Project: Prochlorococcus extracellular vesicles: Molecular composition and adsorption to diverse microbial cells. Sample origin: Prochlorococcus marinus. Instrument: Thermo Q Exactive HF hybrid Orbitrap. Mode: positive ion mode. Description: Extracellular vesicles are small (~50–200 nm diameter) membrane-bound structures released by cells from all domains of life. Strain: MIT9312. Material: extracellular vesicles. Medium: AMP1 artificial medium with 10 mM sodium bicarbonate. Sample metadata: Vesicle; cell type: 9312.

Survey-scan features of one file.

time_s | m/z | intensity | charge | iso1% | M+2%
158 | 195.123 | 3.3e7 | 1 | 9 | 1
158 | 212.149 | 4.1e6 | 1 | 8 | 2
158 | 233.078 | 1.3e6 | - | - | -
158 | 130.086 | 9.1e5 | - | - | -
158 | 133.086 | 8.5e5 | - | - | -
158 | 467.160 | 8.3e5 | 1 | 20 | -
158 | 296.044 | 8.2e5 | - | - | -
159 | 206.139 | 6.1e6 | 1 | 9 | -
159 | 253.191 | 1.7e6 | 1 | 14 | -
159 | 307.115 | 1.5e6 | 1 | 15 | -
159 | 188.128 | 9.5e5 | - | - | -
159 | 239.139 | 8.5e5 | 1 | 15 | -
159 | 260.166 | 7.5e5 | - | - | -
159 | 265.122 | 7.3e5 | - | - | -
159 | 202.180 | 3.6e7 | 1 | 12 | 1
159 | 244.263 | 1.3e6 | 1 | 15 | -
159 | 723.502 | 9.5e5 | 1 | 47 | 16
159 | 152.071 | 8.4e5 | - | - | -
160 | 132.102 | 1.3e7 | 1 | 6 | -
160 | 151.096 | 2.8e6 | 1 | 6 | 3
160 | 173.078 | 2.8e6 | 1 | 6 | -
160 | 168.123 | 1.0e6 | - | - | -
162 | 283.166 | 1.1e6 | 2 | 26 | -
163 | 83.061 | 5.5e6 | 1 | 5 | -
164 | 141.113 | 6.8e7 | 1 | 7 | -
165 | 225.207 | 7.3e5 | 1 | 13 | -
166 | 142.111 | 1.0e6 | - | - | -
174 | 102.128 | 8.1e5 | 1 | 8 | -
179 | 239.175 | 1.6e6 | - | - | -
179 | 171.149 | 6.8e5 | - | - | -
228 | 100.113 | 8.1e5 | 1 | 5 | -
233 | 150.112 | 9.4e5 | 1 | 6 | -
259 | 150.112 | 4.7e6 | 1 | 6 | -
259 | 244.263 | 1.5e6 | 1 | 14 | -
260 | 243.207 | 1.6e6 | 1 | 14 | -
289 | 246.170 | 1.0e6 | 1 | 12 | -
304 | 265.003 | 1.4e6 | - | - | -
304 | 391.094 | 8.0e5 | - | - | -
304 | 258.170 | 7.6e5 | - | - | -
306 | 383.153 | 9.3e5 | - | - | -
323 | 312.040 | 9.6e5 | - | - | -
362 | 134.118 | 1.9e6 | 1 | 7 | -
378 | 90.092 | 1.0e6 | 1 | 5 | -
380 | 185.165 | 6.8e5 | - | - | -
397 | 132.102 | 4.3e6 | 1 | 7 | -
410 | 168.069 | 7.2e5 | 1 | 10 | -
413 | 118.123 | 1.9e6 | 1 | 7 | -
418 | 391.094 | 7.7e5 | - | - | -
419 | 234.077 | 1.5e6 | - | - | -
443 | 225.207 | 7.7e5 | 1 | 14 | -
452 | 95.061 | 1.2e6 | - | - | -
454 | 153.077 | 7.3e5 | - | - | -
465 | 104.071 | 2.6e6 | - | - | -
465 | 139.018 | 7.9e5 | - | - | -
469 | 133.099 | 7.9e5 | - | - | -
469 | 166.064 | 7.2e5 | 1 | 8 | -
471 | 123.041 | 1.7e6 | 1 | 5 | 16
473 | 142.117 | 5.7e6 | - | - | -
473 | 164.067 | 4.9e6 | 1 | 3 | 1
474 | 124.087 | 6.8e5 | - | - | -
476 | 141.113 | 8.5e7 | - | - | -
476 | 118.086 | 1.4e7 | 1 | 5 | -
476 | 171.113 | 6.9e6 | 1 | 9 | -
476 | 112.087 | 3.5e6 | - | - | -
476 | 98.072 | 3.4e6 | - | - | -
476 | 194.118 | 2.6e6 | - | - | -
476 | 130.123 | 1.3e6 | - | - | -
476 | 142.111 | 1.3e6 | - | - | -
476 | 97.076 | 1.3e6 | 1 | 6 | -
476 | 110.072 | 8.4e5 | 1 | 6 | -
476 | 85.077 | 7.9e5 | - | - | -
480 | 122.071 | 8.0e5 | - | - | -
486 | 204.123 | 7.4e5 | 1 | 10 | -
489 | 222.112 | 3.7e6 | - | - | -
520 | 213.098 | 1.9e6 | 1 | 11 | -
520 | 214.090 | 1.5e6 | - | - | -
521 | 158.154 | 1.3e6 | - | - | -
526 | 122.081 | 5.4e6 | 1 | 4 | -
527 | 212.095 | 2.6e7 | - | - | -
538 | 182.140 | 8.5e5 | - | - | -
575 | 178.123 | 5.1e6 | 1 | 12 | -
601 | 607.060 | 7.8e5 | - | - | -
608 | 555.055 | 8.1e5 | - | - | -
609 | 551.061 | 1.1e6 | - | - | -
610 | 660.064 | 8.7e5 | 1 | 9 | 70
611 | 658.067 | 8.3e5 | - | - | -
614 | 283.050 | 9.2e5 | - | - | -
616 | 717.061 | 1.2e7 | - | - | -
616 | 709.073 | 1.1e7 | 1 | 10 | -
616 | 340.047 | 4.0e6 | - | - | -
616 | 497.060 | 1.9e6 | - | - | -
616 | 501.054 | 1.9e6 | - | - | -
616 | 716.061 | 1.7e6 | - | - | -
616 | 553.059 | 1.6e6 | - | - | -
616 | 605.063 | 7.4e5 | - | - | -
616 | 495.063 | 7.2e5 | - | - | -
616 | 162.112 | 1.8e6 | 1 | 8 | -
616 | 177.043 | 1.7e6 | - | - | -
616 | 395.047 | 7.6e5 | - | - | -
617 | 148.106 | 1.6e6 | 1 | 12 | -
620 | 448.051 | 2.3e6 | - | - | -
620 | 342.044 | 1.7e6 | - | - | -
620 | 287.044 | 9.4e5 | - | - | -
621 | 713.067 | 2.5e7 | 1 | 10 | 81
621 | 711.070 | 2.1e7 | 1 | 11 | -
621 | 338.050 | 5.1e6 | - | - | -
621 | 719.058 | 4.9e6 | 1 | 6 | 33
621 | 446.054 | 3.5e6 | - | - | -
621 | 444.057 | 3.0e6 | - | - | -
621 | 499.057 | 2.6e6 | - | - | -
621 | 707.076 | 2.6e6 | 1 | 8 | -
621 | 336.053 | 2.5e6 | - | - | -
621 | 552.060 | 1.7e6 | - | - | -
621 | 179.040 | 1.7e6 | - | - | -
621 | 391.053 | 1.5e6 | - | - | -
621 | 393.050 | 1.5e6 | - | - | -
621 | 554.057 | 1.4e6 | - | - | -
621 | 442.059 | 1.1e6 | - | - | -
621 | 503.051 | 9.2e5 | - | - | -
621 | 450.048 | 9.0e5 | - | - | -
621 | 718.058 | 7.9e5 | - | - | -
621 | 550.063 | 7.5e5 | - | - | -
622 | 285.047 | 1.4e6 | - | - | -
622 | 389.056 | 6.9e5 | - | - | -
628 | 194.010 | 3.7e6 | 1 | 11 | 81
628 | 198.004 | 7.2e5 | - | - | -
629 | 198.010 | 3.7e6 | 1 | 7 | 34
630 | 87.092 | 8.3e5 | - | - | -
631 | 182.033 | 6.4e6 | 1 | 10 | 45
633 | 103.087 | 7.7e5 | - | - | -
639 | 171.113 | 3.9e6 | 1 | 9 | -
639 | 111.092 | 9.8e5 | - | - | -
639 | 126.103 | 7.0e5 | - | - | -
640 | 151.035 | 1.3e6 | 1 | 4 | -
643 | 192.062 | 1.1e6 | 1 | 11 | 15
645 | 104.071 | 2.0e6 | 1 | 5 | -
649 | 100.113 | 9.0e5 | 1 | 7 | -
653 | 123.040 | 9.9e6 | 1 | 12 | 14
655 | 181.031 | 1.9e6 | - | - | -
655 | 199.041 | 1.2e6 | - | - | -
657 | 166.064 | 4.3e6 | 1 | 7 | -
666 | 93.074 | 2.2e6 | 1 | 3 | -
670 | 132.102 | 2.0e6 | - | - | -
674 | 141.113 | 3.4e7 | 1 | 7 | -
706 | 87.092 | 2.3e6 | 1 | 5 | -
706 | 111.092 | 1.9e6 | 1 | 7 | -
706 | 126.103 | 1.3e6 | - | - | -
706 | 114.103 | 8.9e5 | - | - | -
708 | 178.123 | 1.2e6 | - | - | -
718 | 114.092 | 6.9e5 | - | - | -
732 | 103.087 | 9.3e5 | - | - | -
751 | 157.170 | 1.3e6 | 1 | 11 | -
767 | 180.044 | 2.7e6 | - | - | -
767 | 197.008 | 1.1e6 | - | - | -
768 | 139.018 | 4.3e6 | 1 | 4 | -
774 | 141.051 | 1.6e6 | - | - | -
782 | 119.082 | 6.8e5 | - | - | -
795 | 116.082 | 1.3e6 | - | - | -
815 | 250.988 | 2.6e6 | - | - | -
818 | 265.003 | 9.9e5 | - | - | -
818 | 522.203 | 8.9e5 | - | - | -
818 | 100.087 | 1.6e6 | - | - | -
826 | 103.087 | 8.9e5 | 1 | 4 | -
847 | 300.974 | 1.0e6 | 1 | 9 | 17
848 | 116.011 | 7.7e5 | - | - | -
856 | 140.011 | 1.0e6 | - | - | -
863 | 416.882 | 1.9e6 | - | - | -
866 | 359.931 | 2.1e6 | - | - | -
869 | 357.934 | 1.6e7 | - | - | -
869 | 414.884 | 1.4e7 | 1 | 13 | -
869 | 300.983 | 1.2e7 | - | - | -
869 | 302.980 | 1.6e6 | 1 | 5 | -
869 | 420.930 | 1.1e6 | - | - | -
870 | 316.907 | 9.5e5 | - | - | -
873 | 358.935 | 2.3e6 | - | - | -
873 | 373.911 | 1.2e6 | - | - | -
876 | 436.867 | 7.8e5 | - | - | -
877 | 301.985 | 1.7e6 | - | - | -
877 | 477.880 | 1.3e6 | - | - | -
877 | 534.830 | 9.7e5 | 1 | 29 | 32
877 | 103.087 | 9.0e5 | - | - | -
877 | 259.957 | 8.6e5 | - | - | -
887 | 379.916 | 8.6e5 | 1 | 16 | -
905 | 316.961 | 1.1e6 | - | - | -
926 | 103.087 | 1.4e6 | - | - | -
926 | 119.082 | 1.1e6 | - | - | -
933 | 203.007 | 1.0e7 | - | - | -
933 | 221.017 | 1.1e6 | - | - | -
934 | 245.034 | 9.2e5 | - | - | -
935 | 246.031 | 9.5e5 | 1 | 9 | -
943 | 244.033 | 6.6e6 | - | - | -
943 | 114.559 | 7.2e5 | - | - | -
946 | 86.072 | 4.5e6 | 1 | 4 | -
954 | 205.004 | 1.5e6 | 1 | 5 | -
955 | 204.007 | 1.2e6 | - | - | -
984 | 218.984 | 1.1e6 | - | - | -
984 | 260.011 | 1.0e6 | - | - | -
1003 | 94.046 | 1.3e6 | - | - | -
1011 | 222.112 | 2.5e6 | - | - | -
1036 | 182.077 | 8.9e5 | - | - | -
